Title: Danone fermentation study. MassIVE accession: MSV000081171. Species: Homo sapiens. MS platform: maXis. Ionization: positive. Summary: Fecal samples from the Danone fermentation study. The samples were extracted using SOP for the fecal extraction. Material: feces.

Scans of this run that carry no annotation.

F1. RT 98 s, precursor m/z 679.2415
strong (>30%): 365.136 337.104
medium (5-30%): 366.140 338.113
weak (<5%): 367.139 339.111

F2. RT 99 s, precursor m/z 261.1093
strong (>30%): 261.111
medium (5-30%): 258.066 255.048 244.086 242.157 228.159 224.163 217.113 215.108 205.053 203.024 197.071 197.010 188.067 183.035 173.074 170.056 165.081 154.129 131.068 113.056

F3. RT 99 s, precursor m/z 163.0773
strong (>30%): 163.075
medium (5-30%): 134.061 130.042 105.034 80.944
weak (<5%): 117.068

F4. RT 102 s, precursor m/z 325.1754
strong (>30%): 325.177
medium (5-30%): 323.165 309.263 307.274 306.122 288.089 267.082 243.069 219.035 207.111 189.106 180.060 176.889 173.093 172.866 161.111 149.052 146.035 139.039 123.093 111.043 105.034

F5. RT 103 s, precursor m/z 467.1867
strong (>30%): 467.188
medium (5-30%): 451.175 400.168 395.068 287.091 268.100 261.113 257.126 255.047 255.020 242.984 237.061 233.082 227.090 218.136 203.127 199.075 197.052 189.113 163.047 142.950 136.079

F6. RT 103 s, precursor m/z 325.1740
strong (>30%): 325.176 207.113
medium (5-30%): 323.162 309.016 277.136 277.047 265.259 254.846 247.796 225.995 225.123 220.117 208.124 197.093 187.121 164.971 149.059 148.058 140.068 118.918 115.108 107.047

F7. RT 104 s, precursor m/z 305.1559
strong (>30%): 305.156
medium (5-30%): 287.104 277.072 137.058 122.040 113.062
weak (<5%): 303.101 298.879 293.059 273.070 259.295 257.083 249.055 205.089 197.012 193.210 191.113 175.006 144.103 110.060 106.034 105.031

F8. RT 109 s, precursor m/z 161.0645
strong (>30%): 161.064
medium (5-30%): 152.062 139.051 107.047 105.033 76.078
weak (<5%): 137.048 131.971 113.965 91.948

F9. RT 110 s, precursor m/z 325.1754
strong (>30%): 325.175 207.112
medium (5-30%): 225.125 193.010 145.063 130.082 101.062
weak (<5%): 323.202 323.080 311.126 295.142 280.183 262.073 237.167 208.115 203.015 191.101 190.092 190.056 181.134 142.064 135.088

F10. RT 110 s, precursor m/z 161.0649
strong (>30%): 161.064
medium (5-30%): 148.059 139.054 126.042 105.033
weak (<5%): 151.036 144.137 139.015 125.094 117.035 114.965 110.956 97.061 86.059

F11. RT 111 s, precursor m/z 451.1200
strong (>30%): 451.121
medium (5-30%): 449.102 421.519 414.081 347.171 331.175 291.075 261.117 258.992 240.129 236.101 212.775 209.153 205.023 167.074 137.061 123.053 83.022
weak (<5%): 448.655 305.049 181.091 168.050

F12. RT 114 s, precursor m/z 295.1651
strong (>30%): 295.166
medium (5-30%): 280.770 277.113 256.265 233.078 195.111 189.060 167.056 136.076 133.075
weak (<5%): 293.097 277.157 267.054 253.037 226.996 215.033 208.093 199.141 196.113 162.024 160.990 116.067

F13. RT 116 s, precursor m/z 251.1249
strong (>30%): 251.127
medium (5-30%): 165.052
weak (<5%): 235.136 231.057 224.139 208.098 201.040 198.097 190.085 187.035 185.212 177.013 173.102 172.991 170.059 137.020 132.082 125.067 105.031 94.068 88.948 77.042

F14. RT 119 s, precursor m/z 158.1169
strong (>30%): 158.118
medium (5-30%): 154.042 153.017 149.062 149.011 139.961 139.077 134.057 125.003 112.109 106.994 97.100 97.063
weak (<5%): 98.974

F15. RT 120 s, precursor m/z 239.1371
strong (>30%): 239.137 221.126 175.122 163.073
medium (5-30%): 222.129 222.100 222.073 221.087 220.095 215.017 210.058 203.069 194.057 176.130 170.976 165.067 162.101 149.050 145.035 116.987 109.102 105.032

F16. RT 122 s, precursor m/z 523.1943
strong (>30%): 337.107
medium (5-30%): 508.496 493.115 464.256 439.124 430.090 417.139 416.118 408.121 371.073 365.180 346.149 340.093 338.112 288.126 283.150 272.989 249.078 247.097 233.075 209.078 157.048

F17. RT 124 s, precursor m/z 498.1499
strong (>30%): 495.147 185.082
medium (5-30%): 498.151 496.152 369.111 347.129 317.124 281.100 227.090 223.058 210.082 209.085 197.074 195.065 186.085 185.036 167.074 153.055 134.059 133.050 125.062 115.043

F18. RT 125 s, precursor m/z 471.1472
strong (>30%): 471.151 393.208
medium (5-30%): 469.217 468.168 453.215 394.224 337.108 317.098 311.668 261.112 259.103 251.124 177.058
weak (<5%): 469.152 468.664 459.253 371.231 330.092 289.143 268.068 241.142 120.086

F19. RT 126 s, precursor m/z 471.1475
strong (>30%): 471.147 393.209
medium (5-30%): 451.189 394.213 389.258 370.734 337.100 317.082 266.110 261.109 251.125
weak (<5%): 469.211 469.165 468.160 388.268 371.228 319.168 311.166 188.963 158.107 155.041 149.061

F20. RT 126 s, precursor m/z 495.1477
strong (>30%): 495.147
medium (5-30%): 376.205 375.202 337.098 211.098 185.081
weak (<5%): 493.163 477.267 469.767 416.136 414.176 299.110 283.155 282.083 270.120 267.117 265.100 257.920 167.072 146.061 145.052 119.057

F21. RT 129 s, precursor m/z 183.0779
strong (>30%): 183.078
medium (5-30%): 177.981 165.065 159.968 155.102 147.048 141.956 139.051 85.067
weak (<5%): 165.125 162.065 161.067 160.970 145.035 137.014 125.046 112.021 97.968 97.065 97.049 96.040 84.962

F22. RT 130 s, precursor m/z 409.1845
strong (>30%): 409.188
medium (5-30%): 407.239 407.182 391.194 389.206 334.200 299.109 278.158 166.158 162.118 75.103
weak (<5%): 365.075 336.188 293.074 257.049 249.090 233.080 218.100 181.108 177.113 174.105 152.105

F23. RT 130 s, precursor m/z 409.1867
strong (>30%): 407.669 407.233 407.192 393.200 393.128 392.193 391.191 286.122 267.183 241.146 212.805 198.045 149.054 124.076 91.046
medium (5-30%): 345.096 286.092 268.140 265.150 218.097 174.966 154.046

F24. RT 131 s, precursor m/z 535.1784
strong (>30%): 535.179
medium (5-30%): 533.202 451.142 367.133 337.105 261.110
weak (<5%): 532.228 493.604 461.983 442.169 404.066 366.155 338.101 323.138 308.125 306.076 301.067 285.068 261.045 213.065 197.064 143.035

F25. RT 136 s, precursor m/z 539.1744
strong (>30%): 539.174
medium (5-30%): 507.501 420.233 419.226 365.135 337.105 283.152 283.102
weak (<5%): 537.192 439.242 433.170 390.246 353.099 286.033 284.162 283.127 278.160 267.086 265.143 251.104 203.029 151.042

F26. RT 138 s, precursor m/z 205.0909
strong (>30%): 205.092
medium (5-30%): 183.079 161.064
weak (<5%): 195.048 195.003 189.041 179.007 177.030 172.074 165.115 163.025 160.042 158.098 158.059 149.097 139.054 139.038 120.066 117.037 105.039 100.990 77.040

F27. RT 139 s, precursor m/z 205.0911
strong (>30%): 205.093
medium (5-30%): 189.044 186.041 183.080 181.085 175.052 172.053 163.030 161.065 126.040 117.071 79.054
weak (<5%): 195.049 186.075 181.937 181.043 161.010 160.056 153.989 139.053 117.042 111.043

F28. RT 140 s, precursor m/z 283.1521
strong (>30%): 283.151
medium (5-30%): 281.136 265.146
weak (<5%): 268.071 266.170 266.141 265.192 265.115 263.136 263.088 248.030 222.081 201.190 191.170 181.010 170.121 167.058 151.113 151.074 137.075 136.075 126.088

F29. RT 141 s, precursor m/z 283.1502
strong (>30%): 283.151
medium (5-30%): 281.135 265.141 220.134
weak (<5%): 266.149 247.138 239.213 238.119 224.068 202.100 196.036 187.003 175.138 164.109 164.029 162.118 157.099 153.089 151.074 116.107 98.986 86.095

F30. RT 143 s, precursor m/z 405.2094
strong (>30%): 405.209 347.174
medium (5-30%): 403.204 385.012 380.708 360.233 343.182 310.117 266.105 261.116 243.047 237.109 229.041 228.094 210.936 209.115 205.058 166.996 163.076 138.092 133.063 86.097

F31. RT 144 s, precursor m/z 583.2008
strong (>30%): 583.201 337.105 270.130
medium (5-30%): 463.250 338.108 271.138 268.130 267.154 267.115
weak (<5%): 464.151 439.217 429.176 425.654 401.154 371.106 357.168 273.061 270.082 268.163 179.034 139.038 129.996

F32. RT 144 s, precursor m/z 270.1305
strong (>30%): 270.133
medium (5-30%): 263.107 255.108 251.126 242.097 209.066 207.036 198.922 195.146 192.061 174.080 165.055 165.018 161.028 151.112 147.078 146.058 138.096 119.050 105.032 86.093 85.066

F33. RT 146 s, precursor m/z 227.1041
strong (>30%): 227.105
medium (5-30%): 207.051 205.093 191.107 183.075 181.124 161.065 121.099
weak (<5%): 209.149 209.113 205.039 180.105 167.108 163.107 163.029 152.058 149.061 139.055 127.073 126.045 107.088 89.058

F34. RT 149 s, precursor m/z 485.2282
strong (>30%): 485.232 467.218 423.230
medium (5-30%): 483.271 483.226 468.219 424.231 409.192 387.130 363.207 335.179 317.136 309.126 295.155 265.095 261.107 253.137 239.129 225.104 182.117 181.109 180.101

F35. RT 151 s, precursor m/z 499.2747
strong (>30%): 499.270 267.157
medium (5-30%): 497.293 497.236 496.220 481.194 359.151 349.184 337.102 324.114 305.158 267.122 257.138 253.134 225.109 197.090 177.109 173.081 155.070 133.083 89.060 87.045

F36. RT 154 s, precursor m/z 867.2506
strong (>30%): 287.016 285.021 156.011
medium (5-30%): 286.022 267.123 249.113
weak (<5%): 288.019 250.117 157.014

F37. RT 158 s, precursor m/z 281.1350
strong (>30%): 281.137
medium (5-30%): 279.109 258.915 155.078 125.096 99.048
weak (<5%): 262.139 251.131 246.155 235.092 216.064 201.139 192.034 184.071 181.083 179.000 175.118 167.088 164.080 149.077 133.067 130.076

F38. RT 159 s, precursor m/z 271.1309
strong (>30%): 271.130
medium (5-30%): 251.080 249.112 227.104 207.053
weak (<5%): 250.060 233.072 225.063 222.116 218.096 205.119 202.105 184.136 183.076 181.040 174.072 163.028 160.053 152.057 129.035 120.079 109.028

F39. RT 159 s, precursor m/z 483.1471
strong (>30%): 483.148 481.263
medium (5-30%): 421.155 329.088
weak (<5%): 445.241 424.134 358.027 339.100 330.085 301.088 286.189 285.078 269.142 267.153 266.148 261.105 245.126 211.134 207.062 185.039 123.044 110.028

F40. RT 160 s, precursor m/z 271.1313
strong (>30%): 271.129
medium (5-30%): 251.072 249.117 246.088 237.156 233.069 230.013 226.157 214.214 210.053 208.057 197.010 193.046 187.041 174.075 168.077 153.055 149.012 142.092 125.094 99.045 97.064

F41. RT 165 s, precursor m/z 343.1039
strong (>30%): 181.048 163.075
medium (5-30%): 341.199 326.232 325.093 255.167 225.109 199.061 182.049 164.081 155.069 153.058 140.049 105.032
weak (<5%): 341.142 251.150 232.030 147.086 145.049 123.046 110.060 81.031

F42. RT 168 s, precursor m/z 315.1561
strong (>30%): 315.158 149.059
medium (5-30%): 150.063 105.032
weak (<5%): 293.141

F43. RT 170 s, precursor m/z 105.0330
strong (>30%): 105.034
medium (5-30%): 95.050 77.037
weak (<5%): 90.987

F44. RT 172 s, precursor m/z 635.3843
strong (>30%): 635.388 133.085 89.059
medium (5-30%): 633.319 397.240 371.233 353.220 309.173 265.165 221.140 178.113 177.111 134.089 87.042
weak (<5%): 617.369 591.357 441.256 325.200 321.174 295.165 131.070 88.047

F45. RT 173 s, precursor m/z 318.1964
strong (>30%): 177.112 167.035 150.063 149.059 133.085 89.059 80.055
medium (5-30%): 316.222 315.112 297.098 252.080 243.152 240.084 221.133 167.072 165.062 165.019 155.100 151.069 146.095 124.080 102.068

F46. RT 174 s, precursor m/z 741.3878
strong (>30%): 741.388
weak (<5%): 738.438 737.436 721.432 721.404 720.408 133.084 89.059

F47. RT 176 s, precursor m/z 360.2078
strong (>30%): 163.075 133.084 89.059
medium (5-30%): 358.217 351.701 351.195 337.168 329.187 249.118 219.127 214.085 210.118 205.044 192.019 188.104 177.110 177.056 175.095 163.037 133.065 99.043 87.038

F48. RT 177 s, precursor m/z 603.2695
strong (>30%): 415.165 263.080 245.070
medium (5-30%): 416.168 227.058
weak (<5%): 433.176 417.170 264.081 246.073 209.049

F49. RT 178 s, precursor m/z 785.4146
strong (>30%): 785.415
weak (<5%): 783.407 782.463 782.354 781.470 765.433 764.435 534.318 505.699 499.250 446.191 445.188 411.168 378.673 367.165 365.196 263.083 261.132 182.068 137.057 134.092 133.084

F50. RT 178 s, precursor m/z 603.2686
strong (>30%): 415.162
medium (5-30%): 601.290 601.243 601.180 600.292 509.242 433.180 416.164 357.870 337.104 326.099 305.131 264.080 263.081 261.036 246.080 245.069 227.059 209.049 183.098 181.051 167.069

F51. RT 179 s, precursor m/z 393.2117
strong (>30%): 391.177 274.142 252.127 177.102 133.086 90.062 89.059
medium (5-30%): 391.208 383.697 347.165 329.216 265.106 250.155 242.100 230.115 230.031 229.081 221.151 217.107 167.060 156.157 87.043

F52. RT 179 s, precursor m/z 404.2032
strong (>30%): 404.203
medium (5-30%): 393.203 89.058
weak (<5%): 402.205 402.153 402.112 401.751 401.696 394.217 393.667 387.139 349.184 303.136 278.105 274.144 252.130 225.131 201.064 184.045 160.074 144.079 99.043

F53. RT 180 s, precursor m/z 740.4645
strong (>30%): 740.469 133.086
medium (5-30%): 723.439 429.153 177.113 89.058 87.044
weak (<5%): 724.440 617.398 498.745 433.301 405.180 367.215 299.059 263.134 232.069 221.140 181.046 162.098 135.103 131.071 111.101

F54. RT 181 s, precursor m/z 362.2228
strong (>30%): 177.111 163.074 133.086 124.083 89.059
medium (5-30%): 360.225 309.207 247.131 233.092 221.138 199.131 189.086 164.078 155.100 146.100 131.074 129.088 111.073 105.032 90.065 87.043 80.055

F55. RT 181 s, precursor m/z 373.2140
strong (>30%): 371.161 188.102 177.109 166.091 144.079 133.085 89.060
medium (5-30%): 371.118 356.198 353.190 353.146 335.240 232.129 221.088 212.055 209.118 183.084 179.075 152.035 135.114 134.089 124.086

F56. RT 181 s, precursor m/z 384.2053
strong (>30%): 384.207
medium (5-30%): 382.191 367.079 166.091 144.077 133.086 89.061
weak (<5%): 361.686 351.140 273.148 250.116 227.140 219.100 191.064 188.104 187.072 163.082 155.074 151.041 126.059 102.981 87.043

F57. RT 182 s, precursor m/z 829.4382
strong (>30%): 829.441
weak (<5%): 826.483 825.471 808.459 589.206 542.803 523.785 479.103 433.195 415.129 409.220 399.129 394.199 350.056 343.098 263.901 246.059 163.076 147.075 133.087 130.126 109.077

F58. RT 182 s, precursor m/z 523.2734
strong (>30%): 523.276 520.267
medium (5-30%): 521.264 520.767 512.787 512.279 393.208 349.187 337.105 239.115 177.112 133.087 89.059
weak (<5%): 513.284 507.504 287.148 283.150 261.134 208.096 181.045 155.071 87.043

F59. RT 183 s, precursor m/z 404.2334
strong (>30%): 177.112 166.091 133.085 89.060 87.045
medium (5-30%): 402.261 402.196 395.730 395.226 301.026 285.164 252.083 251.079 232.131 219.122 217.102 195.122 188.099 173.061 155.069 149.069 111.042

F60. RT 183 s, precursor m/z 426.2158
strong (>30%): 426.215
medium (5-30%): 424.230 424.207 424.141 318.170 222.105 177.112 133.087
weak (<5%): 424.269 423.706 419.215 415.219 398.022 393.161 351.115 349.854 306.137 305.160 267.094 149.063 116.069 105.032

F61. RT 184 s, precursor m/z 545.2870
strong (>30%): 545.288 542.280
medium (5-30%): 543.284 542.778 534.797 534.295 337.107 261.136 133.087 89.060
weak (<5%): 535.294 520.260 437.250 393.209 305.164 283.146 243.123 233.075 217.103 207.056 173.078 87.042

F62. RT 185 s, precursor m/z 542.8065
strong (>30%): 534.799 534.296 89.059
medium (5-30%): 535.300 534.750 532.324 523.309 481.270 437.233 393.209 360.208 349.182 337.103 305.162 287.144 277.098 261.130 217.109 195.122 181.030 177.111 133.084

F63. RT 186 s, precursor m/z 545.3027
strong (>30%): 337.105
medium (5-30%): 543.277 542.781 542.280 534.796 338.107 233.080 177.112 133.085 89.059
weak (<5%): 534.295 287.150
